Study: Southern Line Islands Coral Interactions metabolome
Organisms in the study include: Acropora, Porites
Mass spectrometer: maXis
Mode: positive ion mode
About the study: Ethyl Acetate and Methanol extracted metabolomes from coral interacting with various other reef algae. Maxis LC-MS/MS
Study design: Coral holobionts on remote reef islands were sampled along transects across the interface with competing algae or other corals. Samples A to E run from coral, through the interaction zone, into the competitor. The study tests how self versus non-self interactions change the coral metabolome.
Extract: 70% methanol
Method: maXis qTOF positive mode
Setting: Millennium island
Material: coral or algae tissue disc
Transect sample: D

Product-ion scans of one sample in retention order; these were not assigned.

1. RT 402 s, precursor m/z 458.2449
	455.285:489
	447.284:521
	433.191:511
	368.221:958
	367.902:489
	352.221:1000
	342.258:734
	330.217:521
	286.305:500
	244.133:489
	183.029:585
	143.103:553
	133.061:500
	117.087:500

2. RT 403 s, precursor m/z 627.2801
	627.277:788
	625.400:1000
	609.312:435
	609.269:818
	579.328:306
	539.266:447
	538.250:494
	527.844:282
	416.341:294
	267.170:271
	265.177:288
	259.298:282
	166.120:276
	165.019:323

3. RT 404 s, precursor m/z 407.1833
	407.178:1000
	405.266:811
	405.184:822
	387.250:511
	369.764:533
	328.877:522
	293.237:578
	279.207:567
	226.174:533
	210.057:533
	192.122:533
	159.125:578
	156.035:522
	147.029:645

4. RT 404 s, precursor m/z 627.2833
	627.286:335
	625.392:1000
	562.239:145
	536.231:266
	463.690:163
	463.133:184
	367.216:148
	357.144:154
	334.280:151
	321.234:196
	318.656:151
	309.132:142
	300.921:142
	61.976:148

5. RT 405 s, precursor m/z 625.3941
	625.392:1000
	623.389:89
	610.294:76
	579.291:119
	539.278:181
	448.862:94
	427.116:73
	379.988:72
	361.211:81
	352.895:78
	289.135:73
	267.161:84
	231.026:70
	226.951:70

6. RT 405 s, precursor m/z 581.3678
	581.368:1000
	543.242:105
	395.267:135
	354.271:123
	353.267:782
	347.154:103
	341.050:170
	335.204:103
	258.155:99
	256.176:105
	245.139:101
	233.005:115
	212.982:111
	123.046:115

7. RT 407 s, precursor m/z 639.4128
	635.474:551
	623.296:618
	613.247:1000
	597.251:989
	596.250:730
	595.240:1000
	453.326:562
	369.213:742
	311.193:573
	271.309:562
	241.113:674
	226.945:865
	160.098:584
	104.108:562

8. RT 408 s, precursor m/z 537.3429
	537.339:1000
	435.859:197
	432.285:193
	413.038:206
	391.830:266
	372.851:197
	362.172:197
	337.139:197
	289.182:202
	228.094:219
	221.085:227
	181.023:193
	180.927:206
	121.064:215

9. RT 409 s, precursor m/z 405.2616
	405.259:1000
	386.180:201
	351.188:185
	345.193:197
	293.138:243
	272.769:174
	264.140:216
	258.868:193
	247.161:174
	228.097:174
	161.124:332
	130.073:205
	109.088:189
	59.993:205

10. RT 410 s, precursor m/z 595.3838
	595.379:1000
	575.167:121
	557.148:99
	451.728:91
	434.467:97
	414.871:93
	367.199:80
	321.129:82
	319.171:84
	256.297:150
	167.067:88
	135.068:91
	125.053:86
	107.083:80

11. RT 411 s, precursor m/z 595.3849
	595.380:1000
	525.345:104
	493.132:85
	464.246:92
	461.698:85
	450.819:87
	395.110:125
	368.276:92
	305.176:96
	253.146:89
	251.123:89
	228.268:85
	164.125:112
	159.115:98

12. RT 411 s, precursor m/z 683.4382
	683.434:1000
	623.001:184
	564.297:229
	538.177:196
	486.256:184
	461.100:192
	421.240:257
	419.190:314
	414.276:188
	395.272:188
	291.236:212
	291.195:216
	242.038:200
	107.960:192

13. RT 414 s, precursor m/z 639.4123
	639.411:1000
	581.261:98
	423.257:102
	393.262:102
	377.269:130
	365.150:113
	320.161:93
	319.164:89
	312.110:100
	310.176:93
	293.172:119
	217.075:104
	127.117:93
	93.073:110

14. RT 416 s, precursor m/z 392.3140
	390.301:1000
	329.184:720
	304.023:537
	293.135:549
	278.207:561
	269.874:610
	253.026:512
	244.005:720
	207.094:500
	191.056:585
	170.047:525
	156.981:597
	125.158:549
	95.084:671

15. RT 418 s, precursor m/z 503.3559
	503.354:1000
	501.392:196
	501.302:186
	501.262:193
	474.305:175
	439.327:168
	402.871:179
	370.824:175
	333.084:179
	247.124:168
	199.123:204
	175.151:200
	147.087:179
	133.091:193

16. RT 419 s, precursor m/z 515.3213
	515.315:1000
	478.309:126
	450.835:118
	387.863:116
	313.055:113
	270.316:196
	249.111:111
	235.087:133
	222.038:126
	215.021:126
	155.009:116
	140.146:201
	135.057:151
	117.091:171

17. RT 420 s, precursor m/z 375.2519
	375.250:1000
	373.238:349
	359.245:306
	347.130:227
	326.344:227
	282.184:214
	262.109:210
	245.968:245
	212.084:240
	198.099:288
	193.084:218
	175.122:227
	171.120:406
	135.112:249

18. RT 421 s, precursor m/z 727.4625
	727.458:1000
	724.005:178
	591.257:170
	538.745:251
	537.720:190
	459.264:174
	403.290:194
	389.285:178
	375.246:182
	345.238:206
	285.124:202
	261.118:170
	251.123:194
	229.934:178

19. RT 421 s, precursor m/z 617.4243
	606.995:481
	387.304:444
	378.313:444
	349.178:917
	321.158:454
	277.108:602
	275.157:454
	272.322:491
	270.312:1000
	258.279:444
	158.060:454
	153.139:472
	133.084:472
	109.101:481

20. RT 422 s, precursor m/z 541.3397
	541.334:1000
	434.414:221
	409.289:296
	345.960:226
	321.127:226
	317.095:236
	283.302:251
	271.318:342
	270.313:759
	191.172:221
	177.090:221
	138.090:261
	130.157:226
	97.121:271

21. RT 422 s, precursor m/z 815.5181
	815.513:1000
	731.011:275
	597.174:294
	541.346:269
	480.725:281
	458.241:294
	419.184:387
	406.266:337
	370.204:325
	339.167:312
	284.339:275
	248.211:256
	107.971:569
	101.064:331

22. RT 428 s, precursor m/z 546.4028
	543.344:729
	487.372:521
	303.142:531
	292.229:646
	291.232:1000
	283.121:531
	277.167:521
	275.127:573
	251.091:927
	247.202:604
	237.274:573
	181.101:542
	165.090:698
	133.087:552

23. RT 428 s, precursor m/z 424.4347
	422.251:261
	369.136:272
	355.138:239
	349.368:250
	346.015:255
	315.187:408
	264.160:283
	224.889:299
	209.045:250
	178.081:310
	158.117:255
	151.111:239
	150.093:272
	140.142:1000

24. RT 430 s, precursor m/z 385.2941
	385.290:1000
	298.705:255
	276.119:266
	270.315:261
	233.114:250
	213.079:283
	199.055:234
	150.987:239
	126.950:266
	125.094:250
	109.065:255
	109.011:310
	99.041:239
	95.086:283

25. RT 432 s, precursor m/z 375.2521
	375.250:1000
	355.281:103
	326.190:115
	291.126:120
	253.016:123
	249.107:123
	223.078:110
	200.119:105
	176.006:108
	173.999:108
	161.132:125
	160.118:113
	143.086:135
	129.074:137

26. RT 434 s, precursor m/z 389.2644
	387.176:458
	347.220:469
	277.126:708
	276.120:615
	262.155:448
	259.147:479
	233.157:448
	222.161:510
	197.145:500
	176.106:448
	149.022:1000
	135.078:448
	121.027:448
	97.062:479

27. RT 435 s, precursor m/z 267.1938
	258.926:351
	192.871:423
	174.102:387
	155.074:414
	147.118:450
	144.095:406
	136.086:360
	131.051:487
	120.878:351
	113.000:387
	111.043:387
	98.984:1000
	95.088:378
	94.060:406

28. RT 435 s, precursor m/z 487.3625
	487.362:1000
	485.748:147
	433.204:123
	410.840:131
	392.244:123
	357.257:139
	355.911:131
	319.197:139
	293.168:134
	209.069:147
	208.091:136
	205.165:123
	179.122:152
	158.964:126

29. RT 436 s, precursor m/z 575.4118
	575.415:1000
	573.350:353
	479.256:266
	425.981:272
	393.262:266
	307.168:295
	305.206:457
	305.138:462
	302.197:295
	251.089:266
	247.049:283
	193.095:260
	181.085:266
	169.049:254

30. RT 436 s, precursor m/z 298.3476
	298.345:1000
	239.195:287
	237.109:504
	214.121:409
	171.035:330
	159.125:383
	141.988:348
	141.074:443
	140.921:391
	130.071:400
	119.091:417
	113.892:452
	109.108:826
	106.077:374

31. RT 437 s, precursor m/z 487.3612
	487.362:1000
	446.286:164
	401.301:132
	397.159:137
	375.173:142
	351.077:126
	304.082:126
	293.173:134
	244.871:126
	169.047:126
	149.042:140
	127.067:137
	123.076:126
	67.044:148

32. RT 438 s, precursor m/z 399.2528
	296.149:701
	286.311:821
	285.922:731
	261.090:672
	247.194:701
	215.016:746
	197.020:806
	184.008:762
	179.111:866
	153.063:657
	147.111:672
	134.071:701
	119.087:1000
	109.103:657

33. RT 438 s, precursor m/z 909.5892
	843.934:224
	792.206:274
	705.177:268
	675.450:229
	641.396:357
	639.404:1000
	639.298:307
	566.921:251
	349.137:302
	298.867:235
	293.171:486
	283.132:224
	152.099:274
	150.020:262

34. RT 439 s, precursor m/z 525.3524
	525.350:1000
	422.022:192
	364.102:174
	342.301:178
	327.200:182
	302.197:178
	293.169:178
	284.335:214
	276.106:174
	256.925:174
	232.104:174
	186.030:178
	158.097:196
	107.046:174

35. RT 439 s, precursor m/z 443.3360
	443.333:1000
	385.266:157
	376.256:130
	325.123:118
	310.898:195
	288.833:136
	244.263:118
	165.090:367
	140.142:148
	135.120:160
	123.118:136
	123.081:118
	106.060:169
	97.039:124

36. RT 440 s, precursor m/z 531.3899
	531.384:1000
	529.317:109
	483.264:107
	471.125:105
	375.176:114
	350.860:109
	298.174:119
	291.234:105
	249.109:109
	249.071:105
	210.949:117
	180.069:112
	157.125:144
	133.089:151

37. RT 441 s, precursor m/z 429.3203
	429.317:1000
	427.181:86
	368.211:84
	365.185:87
	319.185:84
	317.211:99
	289.283:80
	211.131:86
	210.083:100
	207.134:82
	198.206:91
	187.028:89
	125.132:84
	123.041:86

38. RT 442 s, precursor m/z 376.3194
	306.213:558
	265.180:593
	264.126:523
	263.135:1000
	250.175:547
	242.953:558
	171.115:547
	145.100:582
	135.113:604
	128.920:558
	126.100:640
	123.045:686
	122.093:582
	109.105:535

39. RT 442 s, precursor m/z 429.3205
	429.318:1000
	426.313:195
	410.852:175
	391.365:203
	384.255:183
	363.286:171
	332.202:211
	311.283:191
	296.326:203
	285.188:203
	231.222:203
	176.114:199
	127.011:219
	123.117:171

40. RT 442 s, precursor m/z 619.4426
	619.438:1000
	617.398:271
	557.811:266
	351.183:327
	349.180:809
	331.223:362
	297.240:312
	297.146:261
	296.960:296
	293.169:317
	197.140:261
	143.084:256
	117.092:261
	109.101:467

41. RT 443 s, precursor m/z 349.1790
	349.174:548
	332.212:395
	315.197:436
	277.108:379
	243.837:379
	235.101:371
	185.957:411
	184.102:395
	181.095:444
	179.134:403
	164.903:460
	123.078:1000
	107.090:395
	104.950:419

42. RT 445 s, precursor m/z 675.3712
	493.224:77
	391.191:86
	389.257:73
	381.245:79
	376.321:112
	351.180:164
	350.181:271
	349.227:80
	349.176:1000
	347.149:99
	303.152:75
	279.196:73
	257.075:79
	154.989:88

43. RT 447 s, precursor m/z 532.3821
	473.342:335
	473.297:1000
	469.304:306
	447.282:700
	443.391:288
	416.260:371
	363.293:282
	288.928:306
	252.118:306
	249.146:282
	211.097:506
	147.080:294
	104.105:371
	104.087:276

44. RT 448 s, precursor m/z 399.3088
	399.308:1000
	302.913:209
	286.305:182
	282.191:182
	236.983:182
	229.078:202
	226.108:229
	200.152:186
	172.103:217
	167.073:182
	162.132:221
	137.133:233
	137.056:209
	101.072:202

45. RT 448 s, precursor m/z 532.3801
	530.342:270
	475.309:315
	473.302:1000
	466.187:281
	445.353:275
	427.065:286
	392.334:275
	349.178:483
	280.148:275
	250.165:331
	198.991:326
	193.086:326
	183.099:286
	104.107:545

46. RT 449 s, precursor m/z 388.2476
	296.867:439
	266.208:439
	239.893:645
	201.122:467
	194.112:458
	182.045:448
	177.100:495
	176.108:757
	157.080:448
	150.102:551
	149.023:1000
	109.064:551
	105.066:458
	97.001:458

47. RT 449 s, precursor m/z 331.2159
	313.193:631
	309.183:615
	219.041:785
	209.048:862
	185.098:723
	176.970:862
	170.021:662
	161.127:723
	159.117:615
	151.055:1000
	148.898:585
	119.081:693
	107.089:770
	93.071:831

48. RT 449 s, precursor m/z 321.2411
	310.880:719
	304.060:684
	274.032:684
	253.044:702
	197.047:667
	195.062:737
	179.033:825
	161.129:737
	151.079:702
	147.116:614
	140.960:737
	137.055:684
	123.118:860
	123.083:1000

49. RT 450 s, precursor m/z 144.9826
	133.960:517
	131.960:1000
	131.051:341
	121.963:472
	116.926:472
	103.955:824
	62.979:55

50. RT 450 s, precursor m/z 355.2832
	355.282:1000
	339.221:596
	299.066:521
	298.316:575
	282.201:575
	240.922:479
	217.122:468
	205.119:638
	178.930:649
	159.032:500
	123.016:606
	113.086:511
	109.101:458
	107.087:489

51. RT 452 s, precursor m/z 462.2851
	462.287:614
	447.250:580
	443.231:591
	343.191:1000
	295.199:602
	276.184:568
	248.123:591
	239.186:557
	190.121:580
	177.092:636
	154.059:591
	140.996:614
	109.065:557
	109.021:591

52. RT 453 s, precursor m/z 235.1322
	217.163:863
	194.110:921
	189.047:843
	178.036:706
	176.053:1000
	155.039:843
	150.969:1000
	132.997:824
	119.088:804
	112.989:765
	107.089:824
	98.975:804
	95.098:784
	93.072:706

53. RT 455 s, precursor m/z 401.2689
	399.306:1000
	357.207:204
	341.186:204
	325.169:196
	297.200:204
	275.154:209
	269.219:244
	263.125:196
	249.090:236
	211.201:200
	204.111:200
	154.059:324
	135.112:218
	131.112:218

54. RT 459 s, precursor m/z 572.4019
	570.846:807
	569.250:1000
	396.183:904
	393.336:887
	371.242:871
	367.226:790
	307.265:790
	293.247:807
	240.153:774
	233.172:839
	221.108:774
	215.138:790
	186.123:823
	157.125:774

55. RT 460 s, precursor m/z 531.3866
	531.381:1000
	529.356:307
	515.370:318
	488.437:266
	416.458:266
	392.310:328
	371.242:250
	345.290:245
	341.189:260
	195.099:260
	188.001:245
	158.062:286
	139.036:323
	107.087:245

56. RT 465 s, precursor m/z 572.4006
	391.350:461
	365.204:487
	325.087:427
	319.223:539
	278.230:427
	262.188:436
	247.093:419
	244.167:419
	233.176:530
	215.152:444
	186.125:1000
	175.130:718
	157.101:556
	107.085:461

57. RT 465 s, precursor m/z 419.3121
	417.369:750
	417.333:1000
	375.253:765
	335.194:797
	331.310:719
	289.222:797
	271.197:781
	231.101:734
	216.179:703
	193.078:687
	188.919:860
	123.997:765
	123.050:765
	97.031:687

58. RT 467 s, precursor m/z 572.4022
	570.837:695
	491.909:610
	397.238:1000
	375.246:634
	349.263:610
	337.147:646
	317.215:598
	293.909:622
	291.215:585
	278.888:622
	274.217:707
	249.099:598
	180.082:744
	158.102:610

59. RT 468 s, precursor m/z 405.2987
	403.320:1000
	403.272:695
	349.166:790
	317.171:642
	303.177:547
	267.154:537
	265.180:526
	260.990:495
	219.139:547
	209.933:547
	187.162:558
	145.100:505
	143.005:695
	108.091:505

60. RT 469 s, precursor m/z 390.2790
	331.209:634
	328.264:456
	278.240:485
	253.118:535
	229.118:485
	203.101:416
	193.089:723
	173.129:426
	157.106:446
	149.024:426
	133.098:594
	123.116:1000
	109.061:485
	95.082:515

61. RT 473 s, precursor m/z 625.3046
	625.301:1000
	623.380:195
	622.444:161
	570.381:135
	565.279:307
	565.237:138
	552.271:172
	360.016:154
	331.231:133
	329.213:154
	235.127:125
	221.953:141
	175.138:141
	148.122:133

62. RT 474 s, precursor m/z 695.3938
	695.393:1000
	633.453:293
	615.395:340
	606.746:347
	521.312:293
	518.997:313
	350.175:300
	345.065:320
	335.253:313
	294.947:327
	288.921:340
	259.096:293
	207.102:353
	195.088:307

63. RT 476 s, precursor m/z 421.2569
	421.254:301
	419.310:449
	419.272:1000
	403.330:314
	382.120:314
	311.180:532
	308.257:327
	297.742:333
	274.158:385
	211.111:353
	204.108:308
	151.116:346
	138.102:295
	105.068:365

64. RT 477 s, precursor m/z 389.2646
	362.205:242
	361.198:322
	344.199:218
	343.188:1000
	331.193:261
	315.134:237
	292.164:265
	289.174:223
	277.228:265
	275.154:218
	235.035:275
	165.085:223
	145.033:228
	144.104:232

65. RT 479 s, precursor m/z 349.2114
	347.189:370
	317.174:457
	279.087:341
	265.170:355
	228.124:341
	219.176:1000
	187.145:355
	163.071:348
	143.997:362
	131.090:348
	108.972:398
	99.084:449
	99.061:341
	75.051:362

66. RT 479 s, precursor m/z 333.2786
	331.201:51
	298.254:51
	224.127:1000
	223.932:54
	195.090:111
	193.053:51
	165.090:53
	153.992:49
	152.106:57
	136.109:62
	123.080:51
	119.082:49
	110.092:66
	109.099:63

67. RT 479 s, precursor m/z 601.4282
	599.426:773
	394.371:636
	374.302:568
	333.262:670
	325.180:568
	323.227:614
	273.193:648
	237.811:795
	233.181:636
	206.141:648
	204.003:659
	186.125:614
	175.131:852
	117.090:1000

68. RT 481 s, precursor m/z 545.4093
	545.401:1000
	543.430:237
	543.391:437
	513.794:229
	441.368:195
	414.267:195
	350.219:203
	349.317:212
	340.215:208
	125.096:199
	123.116:225
	111.120:280
	98.071:195
	67.055:203

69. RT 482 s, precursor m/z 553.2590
	553.253:1000
	551.363:358
	490.765:169
	349.211:229
	343.229:156
	319.187:182
	307.199:149
	280.052:189
	272.289:179
	255.055:182
	212.078:169
	189.165:159
	184.070:159
	175.135:185

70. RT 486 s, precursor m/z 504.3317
	504.339:1000
	502.317:428
	447.273:368
	444.311:308
	443.241:324
	403.231:297
	392.203:527
	333.269:302
	332.188:412
	236.129:610
	208.132:417
	193.082:374
	190.122:324
	181.085:363

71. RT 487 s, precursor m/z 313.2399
	257.184:361
	237.119:406
	236.132:428
	215.100:391
	207.084:361
	200.065:384
	193.045:353
	127.037:624
	124.114:391
	121.097:384
	109.101:428
	107.087:338
	100.048:639
	99.043:1000

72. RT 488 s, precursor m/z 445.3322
	443.347:641
	443.301:846
	431.326:628
	429.293:897
	335.222:1000
	329.201:680
	322.211:641
	295.114:615
	291.899:692
	279.120:654
	278.210:667
	205.070:603
	158.964:603
	97.066:654

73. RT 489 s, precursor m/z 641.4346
	641.433:982
	639.425:759
	638.422:1000
	637.421:384
	502.292:241
	376.321:344
	335.217:344
	303.211:237
	263.138:237
	244.168:237
	190.123:250
	179.113:237
	137.095:245
	113.054:232

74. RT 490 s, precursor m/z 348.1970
	348.193:541
	317.142:489
	293.213:1000
	267.170:355
	261.180:370
	261.143:430
	220.945:355
	219.174:844
	219.094:348
	188.036:385
	174.135:348
	123.080:393
	120.098:385
	107.964:615

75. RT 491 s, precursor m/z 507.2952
	505.336:1000
	504.379:562
	504.334:875
	447.271:643
	445.316:473
	444.307:688
	349.191:554
	335.077:527
	236.126:491
	235.157:500
	198.105:554
	196.090:464
	179.070:893
	153.090:464

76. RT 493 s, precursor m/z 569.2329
	569.232:1000
	567.352:600
	451.301:473
	421.383:500
	412.229:464
	317.115:455
	291.216:446
	280.158:609
	262.141:691
	258.283:436
	244.136:464
	226.946:600
	215.129:545
	166.073:436

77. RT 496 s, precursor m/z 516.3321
	516.328:1000
	456.317:277
	455.330:197
	404.204:424
	335.228:379
	267.140:277
	266.137:201
	248.126:424
	223.087:197
	209.083:288
	202.136:201
	174.123:201
	160.121:208
	157.120:212

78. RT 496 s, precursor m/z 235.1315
	229.171:376
	183.016:484
	182.995:1000
	164.987:839
	153.023:473
	140.005:441
	139.006:548
	136.100:86
	136.074:344
	117.979:65
	111.041:591

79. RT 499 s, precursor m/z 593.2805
	593.276:1000
	591.359:365
	591.257:101
	533.314:112
	533.260:189
	530.345:99
	419.408:97
	389.296:124
	252.035:103
	233.117:94
	195.099:92
	174.125:97
	137.133:103
	121.110:97

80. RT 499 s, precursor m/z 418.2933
	416.279:705
	397.269:803
	361.164:771
	326.174:984
	306.166:1000
	237.106:738
	211.062:820
	170.018:820
	161.064:754
	125.100:902
	124.920:951
	123.116:738
	123.047:918
	107.081:787

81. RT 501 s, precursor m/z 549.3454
	549.340:1000
	547.418:357
	547.387:382
	437.220:647
	434.287:303
	419.185:253
	377.185:336
	317.250:261
	304.171:332
	276.157:241
	235.129:490
	179.145:349
	177.124:232
	149.097:228

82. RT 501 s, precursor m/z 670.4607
	670.455:1000
	668.535:386
	668.483:441
	667.331:480
	649.492:425
	649.431:425
	501.498:394
	283.157:457
	273.175:488
	244.164:465
	207.102:378
	157.103:409
	151.106:409
	117.092:402

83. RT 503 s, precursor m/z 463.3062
	463.305:865
	461.358:1000
	461.320:383
	461.254:496
	443.340:596
	375.330:447
	351.178:404
	247.180:362
	205.093:369
	174.972:447
	167.037:362
	153.095:433
	149.097:411
	100.064:418

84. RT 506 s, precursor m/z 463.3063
	461.349:1000
	461.272:627
	443.356:691
	374.310:596
	363.259:397
	351.174:580
	327.220:389
	295.210:397
	242.199:429
	231.137:389
	183.059:452
	169.098:564
	121.065:397
	95.088:421

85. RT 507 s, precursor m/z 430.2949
	430.292:1000
	428.346:427
	399.163:225
	375.327:250
	373.305:353
	373.232:343
	320.202:245
	319.170:353
	318.165:838
	281.178:279
	158.994:245
	156.104:245
	156.054:294
	127.076:235

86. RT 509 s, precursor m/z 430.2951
	430.293:1000
	428.343:225
	427.334:109
	415.297:82
	393.956:87
	319.167:141
	318.166:494
	281.132:84
	245.097:78
	236.805:111
	222.136:89
	149.058:87
	138.062:78
	119.079:78

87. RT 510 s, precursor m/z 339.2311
	332.224:395
	331.212:1000
	321.159:357
	313.209:822
	298.190:388
	295.197:644
	280.226:450
	225.066:395
	218.080:357
	197.129:434
	165.124:357
	147.085:419
	137.097:357
	107.083:357

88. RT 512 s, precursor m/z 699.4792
	699.473:1000
	644.047:229
	447.277:260
	417.345:216
	413.228:229
	368.884:299
	365.867:221
	311.179:268
	295.121:381
	280.169:216
	233.175:424
	221.171:333
	215.139:221
	181.120:212

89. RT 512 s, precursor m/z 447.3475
	445.346:667
	445.262:1000
	373.309:475
	333.161:475
	323.142:505
	283.092:485
	265.115:556
	261.144:495
	219.101:515
	195.102:535
	190.988:556
	178.997:515
	149.129:495
	148.122:455

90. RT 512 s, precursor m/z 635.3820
	633.463:475
	633.415:1000
	632.402:727
	576.358:685
	575.343:412
	546.229:384
	515.338:363
	506.311:377
	447.256:468
	407.656:377
	251.121:559
	250.184:566
	233.133:405
	205.125:384

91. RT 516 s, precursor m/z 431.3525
	431.347:1000
	429.422:376
	342.349:346
	324.190:428
	312.951:421
	311.326:414
	297.194:444
	234.121:496
	232.128:376
	198.200:338
	184.892:331
	169.054:474
	149.134:353
	123.118:353
